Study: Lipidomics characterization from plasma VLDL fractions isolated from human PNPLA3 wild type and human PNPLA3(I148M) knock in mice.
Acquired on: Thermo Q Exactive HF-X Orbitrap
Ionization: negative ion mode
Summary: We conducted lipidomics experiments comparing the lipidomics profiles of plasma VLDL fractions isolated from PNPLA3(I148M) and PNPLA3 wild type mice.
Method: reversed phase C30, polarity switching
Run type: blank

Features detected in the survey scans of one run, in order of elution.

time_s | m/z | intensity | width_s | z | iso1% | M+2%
1364 | 651.6590 | 2.2e5 | 94 | - | - | -
1364 | 854.9621 | 1.6e5 | 31 | - | - | -
1364 | 249.1171 | 1.5e5 | 36 | - | - | -
1364 | 273.1206 | 1.4e5 | 10 | - | - | -
1365 | 249.2129 | 2.6e5 | 51 | - | - | -
1365 | 314.1090 | 1.8e5 | 31 | - | - | -
1365 | 426.9512 | 1.7e5 | 34 | - | - | -
1365 | 247.7954 | 1.4e5 | 9 | - | - | -
1366 | 694.6824 | 2.5e5 | 28 | - | - | -
1366 | 1567.9706 | 1.5e5 | 18 | - | - | -
1366 | 975.9710 | 1.4e5 | 4 | - | - | -
1367 | 1256.0856 | 1.6e5 | 16 | - | - | -
1367 | 239.1293 | 1.4e5 | 13 | - | - | -
1368 | 951.9334 | 2.5e5 | 75 | - | - | -
1368 | 586.8385 | 1.7e5 | 27 | - | - | -
1368 | 483.4248 | 1.7e5 | 22 | - | - | -
1368 | 581.5131 | 1.6e5 | 12 | - | - | -
1368 | 367.9070 | 1.5e5 | 12 | - | - | -
1368 | 1202.0274 | 1.5e5 | 4 | - | - | -
1368 | 386.1302 | 1.4e5 | 24 | - | - | -
1368 | 949.9191 | 1.2e5 | 10 | - | - | -
1369 | 822.8008 | 1.6e5 | 24 | - | - | -
1369 | 627.5818 | 1.5e5 | 23 | - | - | -
1369 | 639.5621 | 1.3e5 | 8 | - | - | -
1369 | 1145.9635 | 1.2e5 | 9 | - | - | -
1369 | 635.5561 | 1.1e5 | 5 | - | - | -
1369 | 1042.9148 | 2.9e5 | 60 | - | - | -
1369 | 1667.9632 | 2.1e5 | 44 | - | - | -
1369 | 961.9565 | 1.7e5 | 15 | - | - | -
1369 | 610.5898 | 1.6e5 | 14 | - | - | -
1369 | 1173.9963 | 1.6e5 | 9 | - | - | -
1369 | 709.7021 | 1.4e5 | 10 | - | - | -
1369 | 244.0554 | 1.4e5 | 4 | - | - | -
1370 | 878.8639 | 2.1e5 | 30 | - | - | -
1370 | 763.6065 | 2.0e5 | 14 | - | - | -
1370 | 788.8327 | 1.8e5 | 48 | - | - | -
1370 | 803.7445 | 1.8e5 | 8 | - | - | -
1370 | 1028.0770 | 1.7e5 | 16 | - | - | -
1370 | 231.1100 | 1.6e5 | 17 | - | - | -
1370 | 670.6302 | 1.4e5 | 7 | - | - | -
1370 | 485.1622 | 1.3e5 | 8 | - | - | -
1371 | 944.9852 | 2.5e5 | 113 | - | - | -
1371 | 774.8169 | 1.7e5 | 7 | - | - | -
1371 | 469.4271 | 1.6e5 | 11 | - | - | -
1371 | 400.1092 | 1.5e5 | 9 | - | - | -
1372 | 287.0697 | 1.8e5 | 16 | - | - | -
1372 | 655.6145 | 1.7e5 | 15 | - | - | -
1372 | 274.9768 | 1.7e5 | 14 | - | - | -
1372 | 526.4545 | 1.6e5 | 9 | - | - | -
1372 | 246.9775 | 1.4e5 | 10 | - | - | -
1372 | 1012.8757 | 1.2e5 | 10 | - | - | -
1373 | 703.7351 | 2.6e5 | 72 | - | - | -
1373 | 848.8534 | 2.4e5 | 112 | - | - | -
1373 | 749.7387 | 2.4e5 | 97 | - | - | -
1373 | 599.5506 | 1.6e5 | 31 | - | - | -
1373 | 1212.1022 | 1.5e5 | 21 | - | - | -
1373 | 642.5994 | 1.4e5 | 11 | - | - | -
1373 | 345.2638 | 1.3e5 | 13 | - | - | -
1374 | 802.8485 | 1.7e5 | 16 | - | - | -
1374 | 614.5666 | 1.5e5 | 4 | - | - | -
1374 | 329.1587 | 1.5e5 | 13 | - | - | -
1374 | 794.7691 | 1.5e5 | 17 | - | - | -
1375 | 224.8471 | 2.3e5 | 14 | - | - | -
1375 | 777.7690 | 2.0e5 | 24 | - | - | -
1375 | 1007.9967 | 1.7e5 | 34 | - | - | -
1375 | 656.9493 | 1.6e5 | 9 | - | - | -
1375 | 511.4553 | 1.4e5 | 40 | - | - | -
1375 | 638.6215 | 1.4e5 | 9 | - | - | -
1375 | 681.6692 | 1.3e5 | 12 | - | - | -
1375 | 241.0947 | 1.2e5 | 8 | - | - | -
1375 | 414.1248 | 2.2e5 | 85 | - | - | -
1375 | 249.1497 | 1.9e5 | 25 | - | - | -
1375 | 666.6528 | 1.5e5 | 10 | - | - | -
1375 | 526.4938 | 1.5e5 | 5 | - | - | -
1375 | 490.9630 | 1.4e5 | 11 | - | - | -
1375 | 1015.0647 | 1.4e5 | 16 | - | - | -
1375 | 1005.9799 | 1.3e5 | 7 | - | - | -
1375 | 249.1201 | 1.3e5 | 31 | - | - | -
1375 | 639.5619 | 1.2e5 | 5 | - | - | -
1376 | 1210.0990 | 2.7e5 | 117 | 1 | 89 | -
1376 | 1071.9458 | 2.7e5 | 88 | - | - | -
1376 | 1200.0234 | 2.5e5 | 89 | - | - | -
1376 | 358.0862 | 1.6e5 | 28 | - | - | -
1376 | 718.7539 | 1.6e5 | 17 | - | - | -
1377 | 1184.0712 | 2.4e5 | 39 | - | - | -
1377 | 904.9163 | 1.8e5 | 30 | - | - | -
1377 | 485.1628 | 1.4e5 | 7 | - | - | -
1377 | 399.9603 | 1.2e5 | 6 | - | - | -
1378 | 916.9537 | 2.9e5 | 155 | - | - | -
1378 | 1014.0618 | 1.8e5 | 21 | - | - | -
1378 | 719.5882 | 1.8e5 | 26 | - | - | -
1378 | 314.9529 | 1.4e5 | 9 | - | - | -
1378 | 229.0505 | 1.4e5 | 18 | - | - | -
1378 | 961.9544 | 1.3e5 | 7 | - | - | -
1379 | 843.8929 | 2.1e5 | 47 | - | - | -
1379 | 244.0554 | 2.0e5 | 81 | - | - | -
1379 | 1567.9679 | 2.0e5 | 16 | - | - | -
1379 | 401.3263 | 1.7e5 | 31 | - | - | -
1379 | 1202.0276 | 1.5e5 | 12 | - | - | -
1379 | 1021.0382 | 1.4e5 | 16 | - | - | -
